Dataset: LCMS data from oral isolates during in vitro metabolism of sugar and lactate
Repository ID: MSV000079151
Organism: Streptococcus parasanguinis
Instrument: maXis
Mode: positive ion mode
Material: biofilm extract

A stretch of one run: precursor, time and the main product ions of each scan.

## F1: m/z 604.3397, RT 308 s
<peak_mz>133.085 244.006 265.169 300.982 337.266 454.095 483.912 545.037 579.827 593.351 601.320 601.853 602.355 604.333</peak_mz>
<h>13 16 12 11 11 14 12 13 12 12 11 13 20 100</h>

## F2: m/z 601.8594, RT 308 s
<peak_mz>233.137 243.148 282.944 316.949 317.697 362.993 424.927 436.088 471.999 478.059 481.987 571.832 593.371 600.306</peak_mz>
<h>76 100 74 72 92 92 91 82 77 80 89 84 95 85</h>

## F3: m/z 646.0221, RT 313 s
<peak_mz>135.001 212.000 226.859 303.899 399.490 456.932 461.449 505.167 553.441 589.310 600.128 644.009 644.177 646.025</peak_mz>
<h>4 4 4 4 5 4 4 4 5 5 4 100 4 9</h>

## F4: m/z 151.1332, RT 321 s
<peak_mz>106.066 108.078 109.073 112.002 119.067 120.082 123.990 126.017 128.018 133.008 134.096 135.105 136.106 151.131</peak_mz>
<h>5 4 4 4 5 4 4 5 4 6 38 100 7 27</h>

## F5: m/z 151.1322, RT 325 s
<peak_mz>110.012 110.976 119.078 120.080 122.091 128.020 132.008 133.086 134.096 135.104 136.110 140.037 149.025 151.132</peak_mz>
<h>6 5 5 7 6 10 7 5 43 100 19 7 4 39</h>

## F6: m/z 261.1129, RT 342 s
<peak_mz>109.100 116.061 133.013 137.025 137.972 174.918 185.049 194.974 197.013 212.949 219.953 221.040 232.979 261.110</peak_mz>
<h>16 17 14 16 17 19 16 20 14 20 18 16 18 100</h>

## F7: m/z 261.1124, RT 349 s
<peak_mz>105.035 143.092 152.947 180.952 181.093 193.022 200.024 204.098 205.109 219.103 222.006 228.978 239.113 261.111</peak_mz>
<h>13 12 9 10 10 13 12 10 9 11 10 10 10 100</h>

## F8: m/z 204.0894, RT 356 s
<peak_mz>101.950 114.036 125.098 128.144 155.044 160.955 162.043 164.967 174.960 181.981 184.204 186.204 193.991 202.217</peak_mz>
<h>11 13 10 10 12 11 10 12 12 11 16 11 10 100</h>

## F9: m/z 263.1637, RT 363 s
<peak_mz>128.987 135.012 149.132 180.984 182.973 213.970 218.185 220.029 220.934 237.966 240.040 240.987 261.123 263.165</peak_mz>
<h>30 42 24 21 28 27 19 18 22 24 24 32 50 100</h>

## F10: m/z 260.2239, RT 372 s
<peak_mz>98.057 100.992 116.069 142.975 182.183 197.972 198.014 219.112 223.057 223.182 223.940 238.943 258.253 260.220</peak_mz>
<h>11 16 30 12 12 11 12 9 9 14 14 16 9 100</h>

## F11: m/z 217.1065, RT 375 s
<peak_mz>113.961 128.990 136.976 138.127 156.002 158.967 174.991 177.003 182.976 187.118 195.998 197.989 205.083 217.105</peak_mz>
<h>9 10 13 14 13 11 9 10 10 10 16 13 12 100</h>

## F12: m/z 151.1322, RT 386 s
<peak_mz>91.057 94.067 106.067 106.086 120.082 133.089 134.096 134.903 135.104 136.107 151.131</peak_mz>
<h>3 3 6 3 8 3 43 3 100 15 29</h>

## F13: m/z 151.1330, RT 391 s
<peak_mz>105.056 110.981 120.080 122.095 132.004 134.097 135.104 136.108 148.113 151.130</peak_mz>
<h>3 3 7 3 5 21 100 7 3 13</h>

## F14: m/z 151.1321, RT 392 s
<peak_mz>106.066 120.081 134.095 135.103 136.107 151.131</peak_mz>
<h>3 10 31 100 12 26</h>

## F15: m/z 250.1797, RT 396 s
<peak_mz>128.984 152.950 167.909 170.020 181.984 204.961 208.943 229.068 229.158 233.219 235.987 248.117 248.240 250.177</peak_mz>
<h>32 12 15 17 12 9 11 9 10 17 9 9 12 100</h>

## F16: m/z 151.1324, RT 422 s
<peak_mz>91.053 108.082 110.011 120.080 122.098 132.003 134.096 135.105 136.108 136.164 147.020 151.131</peak_mz>
<h>3 4 6 13 3 5 29 100 18 3 4 46</h>

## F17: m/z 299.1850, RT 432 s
<peak_mz>163.923 166.938 171.138 176.942 194.890 204.915 239.248 247.239 256.972 257.248 280.889 283.105 283.175 299.182</peak_mz>
<h>9 8 9 8 9 11 10 10 9 25 9 12 9 100</h>

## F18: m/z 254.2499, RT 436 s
<peak_mz>100.072 121.036 128.986 160.045 177.003 178.056 190.949 199.108 201.918 203.834 208.052 223.078 226.099 254.246</peak_mz>
<h>12 17 13 18 13 14 15 14 11 10 12 11 17 100</h>

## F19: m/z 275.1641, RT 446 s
<peak_mz>113.033 158.924 177.992 180.941 183.906 183.992 193.983 194.948 196.898 212.942 233.076 234.141 240.978 275.161</peak_mz>
<h>10 8 7 7 14 7 7 8 7 8 8 7 8 100</h>

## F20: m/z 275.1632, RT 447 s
<peak_mz>156.136 165.020 166.907 174.899 180.970 181.099 194.932 206.119 217.965 227.931 254.973 255.260 273.175 275.161</peak_mz>
<h>9 9 8 7 10 7 9 7 9 8 7 8 9 100</h>

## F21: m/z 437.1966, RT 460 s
<peak_mz>164.040 186.941 222.133 251.919 267.934 282.988 285.935 367.200 375.190 383.816 393.112 394.965 414.247 437.193</peak_mz>
<h>8 9 8 11 10 12 9 8 9 9 9 8 10 100</h>

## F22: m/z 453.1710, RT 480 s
<peak_mz>93.069 145.101 183.124 242.978 261.262 295.175 306.891 355.292 371.107 398.914 425.949 428.059 435.827 453.168</peak_mz>
<h>7 6 5 6 7 7 5 7 7 8 6 6 6 100</h>

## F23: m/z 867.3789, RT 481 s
<peak_mz>453.166 454.169 455.168 456.163</peak_mz>
<h>100 37 17 4</h>

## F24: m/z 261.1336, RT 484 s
<peak_mz>111.935 158.932 162.058 169.981 175.060 195.037 199.159 204.033 213.996 222.188 228.018 238.043 240.938 259.137</peak_mz>
<h>69 76 67 68 69 65 69 100 78 74 97 73 79 73</h>

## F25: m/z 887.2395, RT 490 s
<peak_mz>226.916 266.209 268.230 404.282 491.789 518.313 532.900 577.362 644.007 748.180 763.962 775.507 797.295 820.045</peak_mz>
<h>11 100 13 11 12 13 10 13 39 10 12 11 10 10</h>

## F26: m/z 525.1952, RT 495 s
<peak_mz>96.084 138.126 139.135 140.144 141.142 172.116 216.147 274.090 275.093 276.086</peak_mz>
<h>4 5 35 10 5 6 4 100 21 12</h>

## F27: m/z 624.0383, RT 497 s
<peak_mz>331.953 393.970 413.975 455.986 475.993 477.986 540.004 558.014 622.030</peak_mz>
<h>3 3 5 4 4 5 10 5 100</h>

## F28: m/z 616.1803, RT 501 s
<peak_mz>222.917 304.143 316.925 320.991 397.886 533.967 542.142 549.852 555.162 557.161 558.168 559.172 601.144 616.177</peak_mz>
<h>13 11 10 11 11 14 11 10 10 29 22 19 10 100</h>

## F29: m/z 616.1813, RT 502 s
<peak_mz>223.911 337.109 389.027 447.049 452.198 472.939 494.994 498.168 498.823 547.107 557.161 558.163 559.161 616.173</peak_mz>
<h>15 19 15 19 14 14 19 19 17 15 79 43 32 100</h>

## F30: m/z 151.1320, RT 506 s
<peak_mz>106.065 118.065 120.080 134.096 135.104 136.108 151.131</peak_mz>
<h>3 3 3 39 100 13 18</h>

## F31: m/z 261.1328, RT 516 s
<peak_mz>101.944 165.883 174.994 199.069 199.175 203.145 221.153 236.954 243.888 247.103 259.089 259.167 259.281 261.130</peak_mz>
<h>6 8 7 9 7 8 11 10 9 6 10 7 7 100</h>

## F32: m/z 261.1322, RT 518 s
<peak_mz>112.984 137.076 141.026 182.997 222.188 224.939 224.969 228.271 258.945 259.085 259.163 259.282 261.130</peak_mz>
<h>9 8 7 8 10 7 8 6 4 9 12 11 100</h>

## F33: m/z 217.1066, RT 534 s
<peak_mz>118.922 130.075 157.972 172.944 174.000 176.035 192.917 193.014 196.918 217.104</peak_mz>
<h>9 7 8 7 9 9 8 5 6 100</h>

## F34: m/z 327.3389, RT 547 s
<peak_mz>140.891 219.938 222.949 233.122 249.143 267.113 282.281 283.281 285.278 285.840 286.301 305.988 317.098 327.335</peak_mz>
<h>32 50 37 43 30 34 77 32 59 30 29 29 31 100</h>

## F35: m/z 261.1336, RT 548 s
<peak_mz>105.068 116.942 128.990 130.007 134.103 136.920 138.108 142.977 145.101 174.899 220.999 230.087 259.284 261.130</peak_mz>
<h>9 7 10 8 7 12 7 8 6 6 8 8 16 100</h>

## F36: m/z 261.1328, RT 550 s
<peak_mz>103.937 128.952 154.943 180.941 202.991 203.141 217.158 223.211 231.249 241.238 245.953 259.242 259.285 261.130</peak_mz>
<h>6 9 8 8 10 6 7 7 14 9 7 28 12 100</h>

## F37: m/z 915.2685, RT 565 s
<peak_mz>135.003 294.195 294.240 295.242 430.145 485.906 622.040 643.552 644.006 645.014 694.200 845.278 893.105</peak_mz>
<h>4 3 100 14 3 3 3 3 20 4 3 3 4</h>

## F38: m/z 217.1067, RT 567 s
<peak_mz>97.992 112.005 118.924 133.930 159.082 165.005 170.113 170.139 174.050 174.124 176.120 192.127 194.130 217.104</peak_mz>
<h>6 7 7 9 8 7 10 8 6 8 7 10 9 100</h>

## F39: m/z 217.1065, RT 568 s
<peak_mz>97.994 100.004 134.009 134.853 158.020 161.026 165.112 175.086 177.998 183.121 192.997 199.996 215.092 217.104</peak_mz>
<h>6 7 6 6 7 5 15 8 6 5 7 6 5 100</h>

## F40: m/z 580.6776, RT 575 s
<peak_mz>133.087 188.103 212.935 221.136 247.201 311.703 312.206 353.213 355.234 441.943 538.640 551.648 578.999 580.672</peak_mz>
<h>16 10 10 9 11 10 10 13 16 11 10 13 22 100</h>

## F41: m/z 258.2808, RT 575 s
<peak_mz>115.941 163.073 166.974 183.027 203.939 211.138 217.084 217.158 219.991 240.265 256.169 256.268 256.310 258.279</peak_mz>
<h>5 7 4 6 4 6 8 6 8 6 5 4 9 100</h>

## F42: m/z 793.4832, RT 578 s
<peak_mz>147.079 158.964 221.135 243.149 247.203 256.157 282.132 366.133 397.215 467.032 515.219 789.856 791.481 793.472</peak_mz>
<h>14 10 13 12 14 10 10 10 10 10 11 10 15 100</h>

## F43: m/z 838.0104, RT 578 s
<peak_mz>144.079 177.109 188.097 234.144 353.214 389.157 486.912 598.288 639.409 688.695 793.459 800.175 835.034 837.998</peak_mz>
<h>13 19 12 12 12 12 14 13 15 13 18 13 13 100</h>

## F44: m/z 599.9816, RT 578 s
<peak_mz>105.064 199.052 235.810 343.206 538.308 556.875 560.297 571.669 573.333 580.665 584.346 586.329 587.607 599.977</peak_mz>
<h>19 22 22 19 21 23 19 22 20 39 19 32 19 100</h>

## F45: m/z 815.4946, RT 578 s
<peak_mz>124.082 155.072 164.002 175.097 184.073 596.012 766.413 771.457 771.501 771.974 772.466 812.404 813.679 815.488</peak_mz>
<h>10 11 11 10 61 11 10 14 11 25 18 10 29 100</h>

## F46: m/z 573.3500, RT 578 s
<peak_mz>155.096 177.113 233.070 265.151 551.318 551.654 551.990 552.317 556.639 556.974 557.315 570.629 570.956 571.286</peak_mz>
<h>28 22 22 19 96 38 59 28 34 28 25 100 83 47</h>

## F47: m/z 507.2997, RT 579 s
<peak_mz>133.085 153.049 155.100 190.119 209.113 243.155 265.169 359.982 460.198 477.940 478.003 487.175 505.287 507.296</peak_mz>
<h>19 10 12 11 11 10 10 11 15 12 10 13 36 100</h>

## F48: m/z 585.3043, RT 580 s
<peak_mz>177.107 233.068 302.178 309.189 351.884 376.900 515.965 527.287 541.287 551.320 551.653 571.646 583.637 585.299</peak_mz>
<h>25 18 18 15 15 15 15 21 16 38 19 15 26 100</h>

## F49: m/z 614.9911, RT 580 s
<peak_mz>245.769 309.159 345.780 365.143 537.790 557.163 568.858 580.658 581.008 585.294 588.017 611.312 612.973 613.079</peak_mz>
<h>37 44 36 58 43 61 38 100 60 48 40 38 75 37</h>

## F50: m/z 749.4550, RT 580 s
<peak_mz>102.073 166.094 177.111 248.210 404.274 644.029 705.427 705.925 712.358 712.860 746.447 747.066 747.464 749.449</peak_mz>
<h>3 3 4 4 5 3 4 3 5 3 3 3 5 100</h>

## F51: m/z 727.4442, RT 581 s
<peak_mz>102.067 133.084 177.111 179.035 221.139 265.164 388.281 683.408 683.938 684.422 690.358 724.943 725.456 727.433</peak_mz>
<h>4 7 6 4 6 8 10 4 5 5 6 7 7 100</h>

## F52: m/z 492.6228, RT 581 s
<peak_mz>121.066 155.101 165.087 190.116 221.143 233.072 284.131 315.184 333.209 401.172 452.242 464.275 467.203 490.944</peak_mz>
<h>40 30 32 27 32 54 27 36 34 31 33 62 29 100</h>

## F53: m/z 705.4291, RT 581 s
<peak_mz>133.085 184.072 365.136 366.139 705.419</peak_mz>
<h>3 3 100 19 30</h>

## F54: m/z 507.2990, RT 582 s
<peak_mz>122.070 133.083 177.109 209.116 233.070 406.334 451.252 477.938 478.279 483.245 483.567 485.279 505.290 507.295</peak_mz>
<h>4 5 6 4 6 3 5 3 7 6 3 3 11 100</h>

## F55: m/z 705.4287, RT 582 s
<peak_mz>102.065 133.084 184.074 247.205 265.166 291.230 365.135 366.139 661.899 668.834 702.407 703.327 703.370 705.420</peak_mz>
<h>3 3 5 3 3 4 100 19 9 4 4 3 4 94</h>

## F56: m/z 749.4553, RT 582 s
<peak_mz>146.091 177.119 404.283 493.305 621.004 703.452 705.415 706.427 706.937 712.871 746.388 746.958 747.455 749.446</peak_mz>
<h>7 7 5 5 4 4 5 8 6 5 5 7 5 100</h>

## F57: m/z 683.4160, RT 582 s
<peak_mz>133.088 138.031 177.083 221.140 265.163 287.151 291.236 365.135 603.332 639.876 640.395 654.773 680.461 683.407</peak_mz>
<h>7 3 3 3 5 3 8 9 3 3 5 3 4 100</h>

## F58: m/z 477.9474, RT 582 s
<peak_mz>133.088 148.979 170.204 209.116 218.099 287.141 316.298 375.206 441.263 458.236 475.941 476.275 476.317 477.943</peak_mz>
<h>8 8 8 13 8 7 9 8 13 11 29 16 9 100</h>

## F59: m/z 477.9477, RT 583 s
<peak_mz>270.124 286.871 317.163 350.902 369.442 389.253 404.023 407.225 428.999 432.712 435.837 475.938 476.266 477.942</peak_mz>
<h>12 10 11 10 13 15 9 10 13 13 10 32 21 100</h>

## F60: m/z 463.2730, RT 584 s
<peak_mz>155.067 209.119 226.069 259.079 284.131 289.165 295.117 302.178 347.166 353.154 411.812 430.984 461.257 463.270</peak_mz>
<h>15 15 12 12 12 13 13 14 13 13 15 13 13 100</h>
